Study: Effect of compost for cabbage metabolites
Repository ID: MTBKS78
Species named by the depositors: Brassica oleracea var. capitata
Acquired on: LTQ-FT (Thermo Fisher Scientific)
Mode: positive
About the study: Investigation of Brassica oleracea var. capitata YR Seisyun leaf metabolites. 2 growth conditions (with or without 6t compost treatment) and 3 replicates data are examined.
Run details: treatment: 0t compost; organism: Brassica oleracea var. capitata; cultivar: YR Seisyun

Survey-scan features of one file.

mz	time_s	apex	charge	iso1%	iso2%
235.176	339	2.0e4	-	-	-
540.947	339	7.5e3	-	-	-
153.998	339	6.2e3	-	-	-
818.399	339	5.2e3	-	-	-
310.994	339	4.8e3	-	-	-
1081.223	339	4.6e3	-	-	-
1102.637	339	4.6e3	1	46	-
154.001	339	4.5e3	-	-	-
1123.718	341	1.7e4	-	-	-
309.004	356	2.2e4	-	-	-
822.411	364	4.8e3	-	-	-
269.948	364	4.6e3	-	-	-
309.004	365	2.2e4	-	-	-
304.642	370	1.7e4	-	-	-
811.441	370	1.1e4	-	-	-
380.031	372	3.3e4	-	-	-
705.184	373	3.2e4	-	-	-
258.110	373	2.4e4	-	-	-
494.162	373	1.2e4	-	-	-
377.040	375	2.3e4	-	-	-
1101.616	375	1.1e4	-	-	-
147.076	376	3.7e4	-	-	-
556.166	376	2.7e4	-	-	-
476.160	381	4.0e4	-	-	-
432.170	381	3.1e4	-	-	-
377.041	381	3.0e4	-	-	-
441.100	381	2.3e4	-	-	-
723.179	383	3.5e4	-	-	-
494.147	383	3.0e4	-	-	-
494.138	383	2.6e4	-	-	-
343.122	383	1.9e4	-	-	-
1066.313	385	4.0e4	-	-	-
505.176	386	4.0e4	-	-	-
705.184	386	3.9e4	-	-	-
523.186	386	2.6e4	-	-	-
723.181	386	2.3e4	-	-	-
489.163	386	8.1e3	-	-	-
684.255	388	3.5e4	-	-	-
1174.407	388	3.4e4	-	-	-
864.318	388	2.8e4	-	-	-
180.073	388	1.4e4	-	-	-
448.165	389	2.5e4	-	-	-
490.190	389	2.0e4	-	-	-
489.177	389	1.8e4	-	-	-
148.060	389	1.7e4	-	-	-
707.221	391	3.5e4	-	-	-
723.161	391	3.3e4	-	-	-
236.184	391	2.8e4	-	-	-
783.199	391	1.1e4	-	-	-
475.177	393	3.6e4	-	-	-
365.105	393	2.8e4	-	-	-
222.097	393	2.5e4	-	-	-
249.206	393	2.1e4	-	-	-
462.181	393	1.4e4	-	-	-
965.331	394	2.4e4	-	-	-
302.027	394	2.0e4	-	-	-
544.198	394	9.4e3	-	-	-
147.077	397	3.0e4	-	-	-
287.162	397	7.6e3	-	-	-
379.038	399	3.5e4	-	-	-
236.184	399	2.7e4	-	-	-
266.232	399	2.1e4	-	-	-
810.899	399	1.5e4	-	-	-
376.042	400	2.5e4	-	-	-
188.019	400	1.0e4	-	-	-
610.260	402	1.5e4	-	-	-
258.110	402	9.0e3	-	-	-
324.206	402	8.9e3	-	-	-
378.025	403	3.3e4	1	21	36
611.287	403	2.6e4	-	-	-
265.014	403	1.3e4	-	-	-
810.874	403	1.3e4	-	-	-
263.012	405	3.2e4	-	-	-
147.076	405	3.1e4	-	-	-
242.089	405	1.5e4	-	-	-
304.641	405	1.4e4	-	-	-
571.233	406	3.5e4	-	-	-
242.083	406	2.4e4	-	-	-
376.090	406	1.5e4	-	-	-
225.060	408	2.1e4	-	-	-
223.468	413	3.0e4	-	-	-
664.115	417	4.0e4	-	-	-
460.202	418	4.0e4	-	-	-
307.083	420	3.6e4	-	-	-
360.149	425	4.0e4	-	-	-
381.079	425	2.5e4	-	-	-
236.183	426	2.8e4	-	-	-
379.033	426	1.1e4	-	-	-
249.206	428	2.6e4	-	-	-
1495.811	428	2.1e4	-	-	-
377.041	430	3.4e4	-	-	-
147.076	432	2.0e4	-	-	-
242.087	432	1.5e4	-	-	-
1139.650	433	2.9e4	-	-	-
266.232	438	3.4e4	-	-	-
811.401	438	2.1e4	-	-	-
381.079	438	1.9e4	-	-	-
263.016	440	1.4e4	-	-	-
195.087	440	1.1e4	-	-	-
308.000	440	9.4e3	-	-	-
